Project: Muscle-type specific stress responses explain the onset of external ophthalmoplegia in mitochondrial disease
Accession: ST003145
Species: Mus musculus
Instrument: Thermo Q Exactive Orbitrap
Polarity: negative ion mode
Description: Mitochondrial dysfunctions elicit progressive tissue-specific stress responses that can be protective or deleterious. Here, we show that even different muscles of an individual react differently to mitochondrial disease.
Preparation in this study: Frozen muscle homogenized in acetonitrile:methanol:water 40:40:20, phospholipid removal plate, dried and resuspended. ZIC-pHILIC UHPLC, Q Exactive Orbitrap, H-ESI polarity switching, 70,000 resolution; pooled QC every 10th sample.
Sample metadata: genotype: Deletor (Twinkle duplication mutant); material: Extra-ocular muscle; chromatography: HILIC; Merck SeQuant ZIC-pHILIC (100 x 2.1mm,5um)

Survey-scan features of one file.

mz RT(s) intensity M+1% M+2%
60.980 548 5.9e6 - -
60.009 550 2.6e7 - -
60.993 552 6.8e8 1 -
60.993 557 6.4e8 - -
60.980 559 5.5e6 - -
60.993 561 7.0e8 1 1
60.009 561 2.6e7 - -
89.025 562 1.5e7 - -
60.009 566 2.4e7 2 -
60.992 568 1.5e7 - -
60.993 571 6.1e8 - -
61.996 574 8.8e6 - -
60.993 578 5.7e8 1 -
197.808 578 1.8e7 - -
195.811 578 1.5e7 - -
199.805 578 9.0e6 - -
96.970 580 1.2e7 - -
60.993 581 5.7e8 1 -
60.009 581 2.0e7 2 -
180.067 581 7.4e6 - -
135.030 582 2.0e7 5 1
89.025 582 1.5e7 - -
61.996 583 7.0e6 - -
167.021 585 1.9e7 5 -
96.970 587 1.6e7 - -
167.021 588 2.0e7 5 -
197.808 590 2.5e7 - -
195.811 590 2.1e7 - -
199.805 590 1.3e7 - -
162.839 590 6.0e6 - -
60.993 592 5.1e8 1 -
96.970 593 1.9e7 1 36
196.075 593 6.5e6 7 33
60.993 595 5.2e8 1 -
60.993 598 6.9e8 - -
89.025 598 1.9e7 - -
60.009 602 2.2e7 1 -
61.996 602 8.4e6 - -
61.005 602 5.7e6 - -
62.997 603 5.6e6 - -
60.993 605 7.2e8 - -
60.009 609 2.5e7 2 -
61.996 609 9.1e6 - -
61.006 609 6.2e6 - -
60.993 612 7.2e8 1 -
60.993 615 7.5e8 1 -
89.025 615 1.9e7 - -
61.996 615 1.0e7 - -
239.115 619 1.7e7 11 -
60.980 622 6.6e6 - -
60.993 625 7.5e8 1 1
118.051 625 8.9e6 6 -
61.005 629 6.4e6 - -
60.009 630 2.7e7 - -
60.993 631 7.5e8 - -
126.003 631 5.8e6 - -
60.993 633 7.2e8 - -
149.987 636 6.7e6 - -
124.007 638 3.7e8 - -
346.056 639 2.3e7 9 2
89.025 639 1.7e7 - -
471.070 639 1.1e7 12 4
60.993 640 7.2e8 - -
60.993 643 7.2e8 - -
89.025 644 1.6e7 - -
60.009 645 2.6e7 2 -
167.997 645 1.0e7 5 6
125.007 645 5.5e6 - -
124.007 646 5.0e8 3 6
249.022 646 9.2e7 4 10
149.987 646 2.0e7 3 5
499.051 646 1.6e7 - -
624.068 646 6.4e6 15 26
60.993 647 7.0e8 1 -
89.025 649 1.6e7 - -
88.041 651 1.2e7 - -
60.980 651 6.0e6 - -
175.025 651 5.6e6 8 -
61.006 652 6.0e6 - -
431.091 653 7.4e6 14 7
61.006 655 6.6e6 - -
88.041 657 7.4e7 0 -
306.077 657 2.6e7 11 4
60.993 658 7.3e8 1 1
89.025 659 1.7e7 - -
386.146 659 6.6e6 12 -
261.131 660 1.1e7 8 -
392.201 660 6.4e6 14 -
60.993 661 7.2e8 - -
130.062 661 8.2e7 5 1
60.993 662 7.1e8 - -
145.062 665 7.8e7 6 1
60.994 665 1.8e7 - -
60.995 665 7.1e6 - -
60.993 668 7.8e8 1 -
60.994 672 9.9e6 - -
62.997 672 7.1e6 - -
146.046 673 8.3e7 5 1
60.009 673 2.7e7 - -
60.993 675 7.7e8 - -
89.025 675 1.7e7 - -
174.041 679 8.5e7 6 1
61.006 680 6.8e6 - -
60.993 686 7.7e8 1 1
60.009 687 2.6e7 1 1
214.049 687 9.4e6 6 -
132.030 688 2.4e7 - -
225.099 688 8.7e6 11 -
80.975 689 2.5e7 - -
60.993 691 8.1e8 1 1
60.009 691 2.7e7 1 1
80.975 693 5.1e7 - -
132.030 693 3.2e7 5 1
60.993 694 7.5e8 1 1
89.025 695 1.7e7 - -
60.993 696 7.8e8 - -
80.975 696 6.6e7 - -
171.006 696 4.7e7 3 1
162.957 696 1.4e7 - -
252.988 697 7.6e6 6 3
60.993 701 8.0e8 1 -
60.993 704 7.9e8 1 -
124.007 707 1.5e7 - -
60.993 708 8.0e8 1 1
60.993 709 7.9e8 1 1
117.020 709 4.9e7 4 1
89.025 709 1.7e7 - -
147.030 709 1.7e7 5 -
168.991 710 1.1e7 3 -
96.970 710 6.2e6 - -
60.993 712 7.7e8 - -
61.005 715 7.0e6 - -
60.009 716 2.6e7 - -
60.993 721 8.0e8 - -
347.040 721 9.8e7 10 2
173.016 722 1.5e7 11 -
229.012 723 6.3e6 - -
60.980 724 6.7e6 - -
61.005 728 6.6e6 - -
61.996 729 1.1e7 - -
103.004 729 6.8e6 5 -
60.993 730 8.1e8 1 1
60.009 730 2.6e7 1 -
100.986 733 5.5e6 - -
60.981 735 6.4e6 - -
61.006 735 6.0e6 - -
259.022 736 1.1e7 - -
133.014 738 1.5e8 3 -
60.993 740 7.9e8 - -
96.970 740 1.7e7 - -
115.004 740 1.1e7 - -
62.997 740 6.9e6 - -
134.018 742 7.5e6 - -
100.986 743 7.6e6 - -
89.025 744 1.8e7 - -
115.004 744 1.4e7 6 -
61.005 744 7.0e6 - -
60.009 745 2.5e7 2 -
62.997 746 7.1e6 - -
60.993 747 8.0e8 - -
96.970 747 2.2e7 - -
100.986 751 1.1e7 - -
56.996 752 6.5e6 - -
60.993 753 8.0e8 - -
89.025 753 1.8e7 - -
158.944 753 7.6e6 - -
60.009 756 2.4e7 - -
56.996 756 6.7e6 - -
61.006 756 6.3e6 - -
100.986 757 1.3e7 - -
61.006 758 5.8e6 - -
122.968 758 5.5e6 - -
60.993 760 7.7e8 1 1
60.009 760 2.5e7 - -
179.056 760 2.1e7 6 2
60.993 763 7.8e8 1 1
56.996 763 7.5e6 - -
89.025 765 1.5e7 - -
259.022 766 2.0e7 9 2
100.986 766 1.6e7 - -
61.005 766 6.5e6 - -
303.083 767 6.3e6 13 -
60.993 769 7.9e8 1 -
60.009 770 2.6e7 - -
122.968 772 8.0e6 - -
100.986 774 1.8e7 - -
166.957 774 1.0e7 3 2
228.932 774 9.0e6 4 -
56.996 774 8.9e6 - -
61.006 774 6.9e6 - -
162.960 776 8.9e6 - -
60.980 777 6.8e6 - -
60.993 780 8.1e8 1 1
60.009 780 2.6e7 - -
188.939 780 1.5e7 3 2
89.025 781 1.6e7 - -
60.993 783 8.0e8 1 1
60.993 785 8.2e8 1 1
100.986 787 1.6e7 - -
60.993 789 8.4e8 1 1
